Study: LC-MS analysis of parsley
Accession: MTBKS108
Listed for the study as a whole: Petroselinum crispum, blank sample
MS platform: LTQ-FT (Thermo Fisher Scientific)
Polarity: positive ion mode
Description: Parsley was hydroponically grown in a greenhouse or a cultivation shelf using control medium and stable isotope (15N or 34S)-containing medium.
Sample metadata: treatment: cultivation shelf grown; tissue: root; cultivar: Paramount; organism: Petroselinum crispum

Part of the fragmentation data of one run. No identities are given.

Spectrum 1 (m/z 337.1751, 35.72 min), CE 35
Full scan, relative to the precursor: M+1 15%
[177.0094]=100;[161.0538]=96;[248.1398]=96;[277.1804]=48;[144.0437]=38;[187.0373]=23;[319.1584]=18;[127.1055]=10;[144.9750]=9;[169.0949]=8;[125.0490]=7;[143.0462]=6;[234.1917]=6;[320.2323]=4

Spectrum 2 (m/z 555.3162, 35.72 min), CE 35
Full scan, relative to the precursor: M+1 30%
[305.1846]=100;[537.4122]=33;[234.1154]=29;[177.0779]=5

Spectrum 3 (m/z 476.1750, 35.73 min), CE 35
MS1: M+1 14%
[279.0583]=100;[164.9532]=60;[326.6675]=43;[308.9647]=39;[458.3017]=38;[146.9276]=37;[206.9818]=21;[189.0805]=20;[296.9681]=16;[344.1383]=14;[261.1326]=13;[312.0905]=13;[243.1476]=10;[258.8303]=8

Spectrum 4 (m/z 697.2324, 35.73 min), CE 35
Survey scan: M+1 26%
[679.4245]=100;[682.6773]=46;[587.8566]=45;[485.1418]=40;[678.6142]=38;[520.9171]=38;[535.2974]=29;[261.2352]=28;[408.3441]=27;[659.8519]=25;[385.3241]=24;[390.9294]=21;[581.8738]=18;[410.2643]=18

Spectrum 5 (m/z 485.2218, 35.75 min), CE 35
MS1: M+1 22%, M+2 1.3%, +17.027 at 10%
[339.0542]=100;[321.0227]=68;[308.9165]=64;[467.1817]=58;[320.2457]=58;[466.2127]=54;[147.0296]=51;[338.3764]=33;[305.1573]=31;[322.3901]=29;[302.7433]=18;[162.9610]=16;[323.2806]=13;[353.0741]=13

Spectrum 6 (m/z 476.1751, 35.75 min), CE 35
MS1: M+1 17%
[279.1390]=100;[165.0011]=61;[147.0687]=44;[308.8384]=39;[326.7869]=35;[207.1222]=26;[458.3303]=25;[189.0367]=25;[344.0530]=18;[261.0373]=17;[312.1917]=16;[326.0843]=13;[295.1107]=13;[297.1098]=12

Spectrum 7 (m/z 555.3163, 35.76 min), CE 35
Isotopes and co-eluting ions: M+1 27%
[305.2199]=100;[537.4491]=38;[234.1078]=28;[177.0737]=4

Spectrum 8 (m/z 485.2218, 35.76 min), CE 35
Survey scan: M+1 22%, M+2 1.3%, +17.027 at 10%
[468.2408]=100;[339.0887]=61;[357.1984]=39;[339.9599]=31;[477.0005]=25;[320.9991]=25;[306.0406]=16;[146.9065]=15;[322.0069]=13;[324.1737]=12;[405.2127]=12;[265.2509]=8;[422.2394]=7;[443.0371]=7

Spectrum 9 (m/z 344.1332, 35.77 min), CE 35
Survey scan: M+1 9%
[164.9619]=100;[146.9403]=68;[308.8250]=20;[180.1153]=11;[181.9858]=7;[326.1867]=7;[327.0504]=5

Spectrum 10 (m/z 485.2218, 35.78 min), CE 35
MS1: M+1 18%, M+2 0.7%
[320.9787]=100;[339.0803]=73;[467.2510]=43;[147.0127]=39;[308.9860]=32;[305.1279]=26;[338.4034]=22;[466.2665]=17;[144.9755]=15;[320.1556]=14;[162.8683]=11;[428.5202]=10;[308.2234]=9;[303.0425]=9

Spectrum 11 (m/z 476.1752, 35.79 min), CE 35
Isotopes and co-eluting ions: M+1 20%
[279.1458]=100;[165.0136]=60;[146.9533]=52;[326.6901]=39;[309.1027]=34;[207.0557]=28;[458.2380]=18;[296.9871]=17;[189.0826]=17;[344.2229]=16;[261.0625]=16;[243.1392]=14;[312.1158]=13;[150.0388]=13

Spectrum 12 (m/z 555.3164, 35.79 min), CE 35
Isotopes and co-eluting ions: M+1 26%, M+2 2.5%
[305.2953]=100;[234.0904]=32;[537.4065]=32;[177.1002]=4

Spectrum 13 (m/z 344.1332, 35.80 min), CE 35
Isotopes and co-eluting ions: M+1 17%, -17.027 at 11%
[164.9759]=100;[146.9457]=71;[309.0671]=17;[180.0804]=11;[181.9343]=7;[326.2435]=4;[308.2316]=4;[327.1463]=3

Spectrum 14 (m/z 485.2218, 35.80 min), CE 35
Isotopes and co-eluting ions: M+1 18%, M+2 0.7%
[468.3511]=100;[339.0295]=28;[321.0156]=20;[450.5067]=16;[357.0797]=14;[322.1802]=14;[467.3134]=10;[306.1545]=9;[264.9302]=8;[449.8883]=7;[147.9240]=6;[324.2139]=6;[170.1513]=6;[340.0476]=5

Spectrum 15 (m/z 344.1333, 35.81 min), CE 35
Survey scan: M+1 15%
[164.9888]=100;[146.9604]=72;[309.1314]=13;[180.0616]=11;[181.9759]=9;[326.1594]=3;[327.0570]=3

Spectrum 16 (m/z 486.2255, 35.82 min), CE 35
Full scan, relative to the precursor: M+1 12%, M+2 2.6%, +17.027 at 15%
[468.0490]=100;[338.8743]=58;[321.0061]=40;[339.9540]=38;[321.7939]=31;[468.7113]=21;[477.4105]=18;[357.2219]=17;[306.0674]=17;[170.0973]=16;[450.2544]=15;[309.3827]=15;[324.1743]=15;[286.3160]=14

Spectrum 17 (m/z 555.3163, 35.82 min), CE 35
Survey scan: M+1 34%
[305.2427]=100;[234.1367]=28;[537.4389]=26;[306.2971]=23;[538.4010]=14;[235.1220]=6;[177.0855]=5

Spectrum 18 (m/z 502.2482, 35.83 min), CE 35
[484.3694]=100;[427.2212]=38;[373.2115]=24;[340.2784]=22;[492.8604]=19;[466.1709]=16;[459.1120]=14;[424.2863]=11;[465.2650]=11;[314.3337]=11;[399.3142]=9;[308.9920]=9;[258.0698]=9;[355.8018]=9

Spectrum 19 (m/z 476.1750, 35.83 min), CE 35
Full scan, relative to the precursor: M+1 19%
[279.0705]=100;[164.9612]=72;[280.1333]=72;[147.0359]=64;[327.0828]=46;[309.9973]=31;[207.0345]=29;[308.8761]=28;[166.1028]=27;[312.1111]=26;[326.1979]=25;[458.4644]=25;[345.1417]=21;[327.9423]=20

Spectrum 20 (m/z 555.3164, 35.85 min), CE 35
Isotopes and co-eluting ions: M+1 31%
[305.2720]=100;[234.1288]=26;[537.3958]=26;[306.2244]=17;[538.4554]=13;[235.1291]=5;[176.9958]=4

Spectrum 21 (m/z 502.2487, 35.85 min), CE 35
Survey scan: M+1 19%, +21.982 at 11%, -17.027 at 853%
[484.2650]=100;[373.3375]=35;[427.2049]=33;[465.1948]=22;[407.4469]=22;[355.3924]=22;[485.2076]=20;[370.1540]=15;[477.3834]=10;[413.7904]=10;[423.7461]=10;[242.1366]=9;[201.2170]=9;[438.3111]=9

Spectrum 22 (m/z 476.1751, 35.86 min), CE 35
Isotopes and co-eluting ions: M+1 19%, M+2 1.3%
[279.0047]=100;[165.0036]=90;[280.1400]=81;[146.9493]=50;[326.9961]=47;[308.9279]=41;[166.0305]=32;[207.0144]=29;[458.3849]=26;[327.9722]=25;[310.0334]=24;[189.1052]=23;[296.7033]=22;[326.2305]=17

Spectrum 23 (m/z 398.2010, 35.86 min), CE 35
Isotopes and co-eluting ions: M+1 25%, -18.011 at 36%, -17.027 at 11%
[219.0847]=100;[294.9053]=31;[201.1034]=23;[380.2265]=15;[182.9066]=12;[258.2779]=9;[258.9455]=8;[248.9588]=6;[380.9629]=4;[363.1173]=4;[184.0322]=4;[373.3525]=3;[165.0653]=3;[336.3184]=3

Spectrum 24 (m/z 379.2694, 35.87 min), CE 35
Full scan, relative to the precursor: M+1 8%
[305.2422]=100;[129.0282]=21;[361.3050]=20;[112.0855]=5;[234.2312]=4;[245.1751]=4

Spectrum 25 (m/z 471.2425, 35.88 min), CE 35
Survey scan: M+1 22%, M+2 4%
[338.9274]=100;[176.9154]=63;[453.2287]=31;[452.4370]=21;[427.3109]=17;[159.0274]=16;[435.3945]=10;[291.2560]=7;[305.2699]=6;[354.2597]=6;[340.0580]=6;[381.2513]=6;[355.2865]=6;[309.2642]=5

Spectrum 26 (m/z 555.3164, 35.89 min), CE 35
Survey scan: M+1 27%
[305.2748]=100;[537.4593]=27;[234.1451]=26;[306.3404]=18;[538.4268]=14;[235.1971]=5;[177.1343]=3

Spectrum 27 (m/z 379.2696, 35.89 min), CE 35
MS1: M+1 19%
[305.1987]=100;[361.2701]=21;[129.1395]=21;[111.9680]=5;[234.1086]=4;[245.1390]=3;[233.1564]=2

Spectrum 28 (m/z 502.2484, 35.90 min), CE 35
[484.3383]=100;[427.1242]=45;[483.3078]=31;[373.3421]=27;[485.2888]=22;[493.2431]=19;[465.3214]=16;[440.3896]=14;[487.2332]=13;[495.9117]=12;[466.3296]=12;[456.4026]=12;[481.9171]=10;[393.3309]=10

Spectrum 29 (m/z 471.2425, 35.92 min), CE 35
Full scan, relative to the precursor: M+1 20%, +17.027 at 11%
[338.8997]=100;[453.3466]=35;[177.0759]=35;[159.0986]=24;[452.3294]=19;[427.3780]=15;[309.1621]=11;[433.7072]=6;[203.2247]=5;[425.1629]=4;[435.4560]=4;[418.2729]=4;[187.1671]=3;[376.7520]=3

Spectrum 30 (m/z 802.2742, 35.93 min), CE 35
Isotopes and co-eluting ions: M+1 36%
[783.4320]=100;[789.6199]=91;[767.7316]=31;[784.3000]=29;[655.5046]=21;[673.5026]=21;[330.2784]=21;[631.1890]=20;[772.9081]=19;[755.6170]=17;[793.0626]=16;[668.4273]=16;[734.7650]=16;[280.9922]=14
